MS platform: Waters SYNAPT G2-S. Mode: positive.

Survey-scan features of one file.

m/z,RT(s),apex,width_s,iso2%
411.517,1204,3.2e2,2,-
136.061,1205,3.6e2,6,-
229.085,1205,4.1e2,1,-
341.089,1205,2.9e2,6,-
473.606,1206,3.5e2,1,-
397.040,1206,2.7e2,6,-
305.301,1206,2.9e2,2,-
664.453,1206,2.8e2,1,-
326.303,1207,2.8e2,3,-
269.097,1207,3.7e2,4,-
357.168,1207,3.6e2,2,-
136.060,1207,3.0e2,1,-
488.126,1207,2.5e2,2,-
149.057,1207,2.4e2,1,-
305.206,1207,2.3e2,4,-
239.089,1207,2.1e2,2,-
473.605,1207,3.2e2,1,-
488.120,1208,2.3e2,3,-
393.999,1208,2.4e2,2,-
96.960,1208,4.7e2,1,-
227.199,1208,2.3e2,2,-
136.061,1208,3.9e2,3,-
495.227,1208,2.2e2,1,-
269.100,1209,2.5e2,2,-
84.960,1209,4.6e2,2,-
577.301,1210,5.0e2,1,-
311.252,1210,3.3e2,1,-
974.236,1210,2.3e2,1,-
149.059,1210,3.3e2,4,-
437.472,1210,4.5e2,2,-
229.083,1211,2.7e2,4,-
307.185,1211,2.8e2,5,-
227.198,1211,2.6e2,1,-
191.105,1211,3.7e2,2,-
141.982,1212,2.3e2,2,-
621.324,1212,2.9e2,1,-
187.147,1212,2.9e2,2,-
269.096,1212,4.0e2,5,-
100.956,1212,2.6e2,9,-
473.610,1212,2.4e2,1,-
161.096,1212,2.8e2,1,-
369.344,1213,4.1e2,2,-
487.626,1213,4.3e2,4,-
325.321,1213,2.2e2,3,-
139.989,1215,2.9e2,2,-
422.995,1215,4.6e2,3,-
437.469,1215,4.2e2,4,-
593.328,1216,3.1e2,1,-
430.882,1216,2.4e2,2,-
422.993,1216,3.0e2,1,-
295.225,1217,2.1e2,3,-
432.879,1217,2.6e2,2,-
664.448,1217,2.2e2,3,-
411.517,1217,2.2e2,2,-
473.605,1218,2.2e2,1,-
541.265,1218,3.7e2,1,-
422.995,1218,3.5e2,3,-
974.242,1218,2.4e2,2,-
459.590,1219,3.7e2,1,-
279.091,1219,3.4e2,3,-
279.088,1219,2.6e2,3,-
358.198,1219,2.5e2,4,-
397.039,1219,2.8e2,2,-
437.472,1220,4.4e2,2,-
341.089,1220,2.9e2,3,-
411.516,1220,2.2e2,1,-
200.199,1221,4.0e2,1,-
397.041,1221,3.6e2,1,-
577.298,1221,3.2e2,3,-
240.231,1221,2.8e2,1,-
187.143,1221,2.3e2,2,-
357.166,1222,3.9e2,2,-
488.123,1222,2.5e2,1,-
383.359,1222,2.9e2,3,-
663.448,1222,4.5e2,2,-
410.022,1223,2.4e2,2,-
473.609,1223,3.1e2,3,-
330.333,1223,2.5e2,1,-
593.329,1223,3.1e2,2,-
341.350,1223,2.2e2,3,-
239.087,1223,2.2e2,6,-
664.449,1224,2.3e2,4,-
307.185,1225,2.2e2,5,-
411.518,1225,2.1e2,3,-
149.058,1225,3.4e2,1,-
593.334,1225,2.3e2,3,-
139.987,1225,4.3e2,2,-
179.069,1226,2.2e2,3,-
162.062,1226,3.0e2,2,-
341.090,1227,3.4e2,4,-
577.309,1228,2.2e2,3,-
133.929,1231,2.1e2,2,-
124.086,1232,2.8e2,2,-
304.299,1232,2.3e2,1,-
437.473,1232,3.3e2,2,-
96.960,1233,2.7e2,4,-
235.168,1233,2.5e2,1,-
367.365,1233,3.8e2,2,-
422.995,1233,2.9e2,1,-
541.260,1233,2.2e2,8,-
279.091,1234,4.1e2,7,-
818.360,1235,3.0e2,2,-
376.354,1235,2.5e2,2,-
593.333,1235,2.7e2,6,-
819.360,1236,4.5e2,1,-
459.590,1236,2.7e2,2,-
411.021,1236,2.6e2,4,-
663.452,1236,4.0e2,1,-
422.996,1236,3.2e2,2,-
823.307,1236,3.2e2,2,-
306.277,1237,2.8e2,4,-
171.148,1237,2.3e2,3,-
333.333,1238,4.3e2,2,-
569.293,1238,2.7e2,2,-
374.157,1238,2.7e2,1,-
306.273,1238,2.1e2,2,-
163.073,1238,2.1e2,4,-
133.929,1239,2.4e2,2,-
569.301,1239,2.2e2,3,-
124.086,1239,2.4e2,1,-
96.960,1240,2.2e2,3,-
125.985,1242,3.5e2,4,-
133.063,1242,4.4e2,4,-
283.077,1242,3.5e2,4,-
306.277,1242,3.5e2,3,-
285.092,1242,2.4e2,4,-
663.451,1242,5.0e2,2,17
437.472,1242,3.0e2,4,-
593.330,1242,2.8e2,3,-
209.153,1242,2.7e2,2,-
627.309,1242,2.4e2,2,-
136.061,1243,3.4e2,7,-
171.147,1243,2.7e2,3,-
664.456,1243,2.7e2,2,-
269.094,1243,2.4e2,2,-
621.329,1243,2.5e2,2,-
818.357,1244,2.7e2,2,-
396.541,1244,4.9e2,5,-
411.016,1244,4.7e2,3,-
487.619,1244,4.0e2,2,-
374.158,1244,3.9e2,6,-
325.211,1244,2.7e2,5,-
149.060,1244,2.3e2,2,-
569.292,1244,3.4e2,6,-
267.169,1246,4.6e2,2,-
211.107,1246,4.0e2,3,-
307.185,1246,2.2e2,1,-
155.046,1246,3.5e2,5,-
400.336,1246,2.6e2,1,-
459.591,1246,2.4e2,1,-
523.254,1247,2.6e2,2,-
133.063,1247,4.8e2,2,-
437.471,1248,2.8e2,3,-
178.076,1248,3.4e2,1,-
235.168,1248,4.4e2,3,-
471.319,1248,2.6e2,3,-
207.116,1249,2.8e2,4,-
541.263,1249,3.6e2,2,-
161.094,1249,3.7e2,1,-
269.097,1249,3.0e2,3,-
328.078,1249,2.6e2,4,-
593.335,1250,2.2e2,2,-
171.148,1250,3.0e2,6,-
621.323,1250,2.3e2,3,-
249.180,1250,2.2e2,1,-
354.280,1250,2.1e2,4,-
334.336,1250,3.2e2,2,-
360.356,1250,2.7e2,2,-
396.537,1251,4.0e2,3,-
471.323,1251,2.2e2,3,-
422.995,1252,2.9e2,2,-
593.326,1252,2.4e2,2,-
105.033,1252,4.2e2,5,-
569.302,1252,2.7e2,1,-
241.213,1252,2.7e2,5,-
349.158,1252,2.3e2,1,-
487.621,1252,2.3e2,2,-
283.261,1253,4.9e2,4,-
163.074,1253,4.5e2,6,-
401.339,1253,3.2e2,1,-
664.453,1255,4.4e2,5,-
279.088,1255,4.0e2,3,-
373.342,1255,2.4e2,4,-
550.621,1256,4.0e2,2,-
124.086,1256,2.3e2,6,-
526.422,1256,2.4e2,4,-
497.333,1256,2.1e2,3,-
139.987,1256,4.0e2,5,-
351.247,1256,2.9e2,1,-
84.959,1256,3.4e2,2,-
133.063,1256,3.3e2,6,-
397.044,1256,2.9e2,1,-
358.168,1256,2.2e2,2,-
355.282,1257,2.3e2,5,-
100.956,1257,2.3e2,7,-
135.925,1257,2.2e2,4,-
497.340,1257,2.9e2,2,-
577.305,1257,2.2e2,2,-
257.263,1258,4.6e2,2,-
297.216,1258,3.2e2,3,-
